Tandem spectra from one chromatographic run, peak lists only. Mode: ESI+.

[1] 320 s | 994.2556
115.085   11
136.077   14
183.148   32
187.148   10
197.127   30
198.125   15
207.109   12
211.143   69
226.118   100
226.160   14
233.128   24
245.133   16
252.109   12
268.165   26
323.170   16
327.169   18
339.202   13
354.174   25
367.233   11
436.250   31
437.220   11
437.264   12
453.248   14
459.226   14
480.258   11
480.313   11
507.227   15
511.285   15
533.314   11
566.329   12
624.372   24
625.369   17
873.556   11
905.466   12
911.523   13
912.491   11

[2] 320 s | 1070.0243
84.067   10
86.095   11
171.112   9
183.149   39
197.137   11
199.184   11
200.142   9
211.142   33
212.146   12
226.117   100
245.126   11
257.121   9
260.105   13
261.127   12
268.161   15
282.186   14
309.188   10
323.167   20
327.158   9
354.178   21
367.232   16
369.710   9
379.229   10
388.171   12
426.235   10
436.275   9
453.242   12
470.264   13
533.298   10
565.322   9
587.367   9
598.302   10
647.461   10
697.371   11
760.451   13
836.513   12

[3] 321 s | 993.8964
101.073   18
169.097   20
169.134   14
181.098   17
183.150   60
184.154   16
197.127   20
198.121   28
207.115   15
211.143   40
212.147   13
226.119   100
261.121   14
268.128   25
268.169   27
282.182   18
318.148   15
323.177   27
327.165   24
339.205   17
354.174   19
367.235   16
388.163   17
396.224   14
408.256   19
436.254   34
453.243   17
480.324   15
507.226   26
511.284   19
578.295   13
624.370   16
678.394   18
863.480   13
889.560   16
901.539   14

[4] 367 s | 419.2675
211.100   15
229.110   23
247.122   62
248.122   6
265.132   100
266.137   11
283.142   12

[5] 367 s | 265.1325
114.054   3
116.007   4
131.005   2
135.078   2
148.895   3
162.099   2
167.029   2
167.058   3
211.100   23
228.063   2
229.113   21
230.113   5
247.121   73
247.172   2
248.119   8
254.770   2
265.132   100

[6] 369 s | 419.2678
186.000   4
211.100   11
229.113   15
247.121   66
248.127   6
265.132   100
266.136   11
277.089   3
283.140   13
367.179   4

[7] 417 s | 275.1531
95.017   1
102.094   1
129.067   1
131.003   1
145.019   1
165.046   3
171.027   1
173.044   1
175.079   1
176.096   1
179.064   2
181.037   1
213.091   1
223.158   3
230.260   2
235.139   1
239.130   19
240.137   2
243.128   2
249.162   1
257.111   1
257.143   27
258.144   2
273.163   1
275.154   100

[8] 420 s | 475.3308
148.981   3
224.989   4
239.136   20
240.134   3
257.146   40
275.152   100
276.159   11
277.153   5
282.014   4
293.164   42
294.168   5
311.170   8
363.807   4
427.246   3
457.326   4

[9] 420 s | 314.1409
92.989   4
97.100   4
105.034   10
117.057   5
122.987   3
141.002   4
149.013   4
149.059   10
151.016   4
157.036   5
201.023   4
221.107   4
229.065   3
231.072   4
233.105   4
239.133   25
253.078   3
254.189   4
255.106   8
256.105   4
257.141   38
260.123   3
269.082   4
271.096   9
272.097   6
273.111   4
275.154   100
276.163   7
277.189   10
291.126   4
293.076   6
293.162   50
294.165   14
309.134   10
312.198   3

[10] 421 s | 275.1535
106.088   3
111.035   3
141.026   3
153.070   2
155.041   2
165.009   2
167.022   6
179.018   2
199.063   3
206.072   3
207.008   3
223.158   4
237.083   2
239.132   22
240.197   3
242.170   3
257.142   22
257.320   3
258.146   12
259.147   4
259.182   4
260.181   2
261.139   2
275.153   100

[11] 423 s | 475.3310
181.007   3
195.071   3
239.131   15
257.143   16
257.179   3
275.154   100
276.157   15
293.164   28
293.294   3
294.108   4
294.168   9
309.159   4
311.173   7
339.050   3
404.303   4
405.971   3
450.074   4
457.318   4

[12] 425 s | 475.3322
119.014   4
222.086   6
225.061   4
227.943   5
239.131   13
257.145   29
269.100   5
275.153   100
275.280   6
276.156   15
276.204   4
283.913   4
293.163   47
294.177   9
299.080   4
299.173   4
307.104   6
311.173   6
332.188   5
339.007   5
354.213   5
375.069   5
410.277   4

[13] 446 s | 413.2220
100.987   7
107.083   6
158.993   5
170.909   6
189.048   7
190.962   10
190.995   6
213.004   5
228.981   7
229.014   8
287.039   6
291.128   7
293.182   31
293.314   6
309.010   6
311.188   100
311.354   6
312.191   7
312.330   8
313.117   6
316.685   5
319.186   7
329.200   55
331.217   10
335.181   7
337.209   13
339.110   6
339.214   6
359.008   6
366.223   6
386.186   5

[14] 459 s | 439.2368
134.103   6
149.026   6
157.090   5
193.019   5
194.974   5
249.187   5
251.164   5
296.967   6
319.196   65
320.192   6
321.203   6
321.226   7
335.190   6
337.206   100
337.307   6
338.003   5
338.208   25
339.211   7
343.155   7
355.217   19
356.212   7
357.229   5
393.236   5

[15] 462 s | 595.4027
301.202   5
317.178   81
318.183   17
335.190   100
336.194   17

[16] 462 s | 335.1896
91.055   7
110.979   14
128.985   16
139.001   10
140.984   20
142.979   8
146.993   14
152.998   9
153.991   9
156.979   10
157.015   7
163.006   10
167.000   14
169.014   7
170.997   8
177.020   7
180.977   7
182.993   8
183.032   11
184.987   11
185.008   19
187.004   7
189.004   14
203.013   7
209.008   7
215.015   8
228.056   7
281.104   8
297.143   6
317.182   72
318.184   15
329.123   17
331.142   17
332.142   10
333.149   12
335.190   100

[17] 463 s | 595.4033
317.180   76
318.182   15
335.189   100
336.193   20
353.200   4

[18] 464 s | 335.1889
82.074   6
110.977   6
116.985   8
124.971   7
128.992   8
131.003   13
155.002   6
157.014   9
158.999   12
166.998   11
168.980   11
170.999   12
171.033   7
174.991   13
177.022   11
187.001   17
189.005   7
199.021   7
217.012   6
217.048   7
219.086   7
223.034   7
225.040   6
227.023   7
237.046   7
240.056   6
257.106   7
263.232   6
279.086   7
281.099   8
317.179   100
318.179   36
320.188   7
329.118   7
331.139   7
335.191   69

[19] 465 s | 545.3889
317.180   59
318.186   7
335.189   100
336.190   14
353.204   4

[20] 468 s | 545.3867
136.073   3
161.134   4
279.004   3
301.210   3
311.185   3
317.179   52
318.183   15
321.244   3
335.189   100
336.191   22
353.199   4
478.754   4
485.098   3

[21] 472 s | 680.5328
112.028   6
223.049   5
231.143   20
350.258   27
350.759   12
351.259   4
353.266   100
354.270   7
387.241   4

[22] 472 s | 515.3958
103.020   4
109.102   4
112.027   61
131.000   13
149.011   12
166.080   4
167.021   17
167.055   5
223.049   100
224.054   13
225.063   3
227.037   3
231.143   65
232.143   4
242.062   4
283.032   4
285.118   3
295.196   11
313.205   23
314.210   6
315.202   4
331.217   46
332.216   8
333.217   6
349.232   8
350.256   37
350.756   8
351.261   5
387.243   28
388.248   6
405.252   26
513.360   3

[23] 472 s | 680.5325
112.028   3
223.049   4
231.143   16
350.258   19
350.760   8
353.266   100
354.269   10

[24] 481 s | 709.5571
353.266   86
354.269   16
379.282   100
380.286   17
381.289   5

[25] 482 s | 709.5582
353.266   100
354.271   22
379.282   100
380.285   21

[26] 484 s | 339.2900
112.991   13
131.002   13
132.995   16
140.987   48
142.979   19
143.000   23
148.990   19
149.011   26
151.002   14
153.020   21
156.980   26
157.019   16
159.010   18
161.014   18
163.007   13
167.000   25
167.034   18
170.997   22
172.989   21
174.990   59
176.986   34
179.034   14
181.013   14
183.036   12
185.011   37
186.015   21
187.003   13
189.006   68
191.002   36
193.004   18
199.001   22
201.016   17
209.011   14
226.045   13
319.197   28
337.206   100

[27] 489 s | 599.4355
319.195   27
320.200   6
337.205   100
338.209   25
355.215   21
356.221   5

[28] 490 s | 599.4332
319.194   26
320.197   3
337.205   100
338.209   17
355.216   20

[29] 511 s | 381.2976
112.991   23
131.001   50
132.995   23
140.982   23
141.019   15
142.999   46
149.010   28
153.022   27
155.011   17
157.016   35
161.009   23
167.035   19
169.030   27
170.995   61
172.990   22
174.990   81
176.986   53
181.051   21
185.012   100
187.007   40
189.006   92
191.000   29
193.054   16
195.071   37
199.004   19
199.027   74
201.020   37
203.022   88
205.017   26
213.040   24
215.029   16
217.038   22
225.043   16
335.153   16
337.165   17
381.295   23

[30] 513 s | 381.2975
131.002   39
132.995   20
140.985   28
143.001   21
145.015   14
149.012   18
153.024   16
154.997   21
157.016   21
161.014   16
167.037   25
170.996   70
171.029   26
172.991   17
174.992   61
176.986   39
181.016   14
181.054   18
183.042   18
185.011   77
185.044   22
187.009   27
189.006   100
190.006   20
191.003   41
195.064   24
199.024   43
203.021   48
205.018   21
213.042   20
217.034   16
221.083   18
239.054   14
335.152   17
337.167   26
381.299   19

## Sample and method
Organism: Homo sapiens
MS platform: maXis
Extract: methanol-water (4:1)
Method: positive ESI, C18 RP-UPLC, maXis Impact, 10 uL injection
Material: breast milk
Clinical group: healthy
Repository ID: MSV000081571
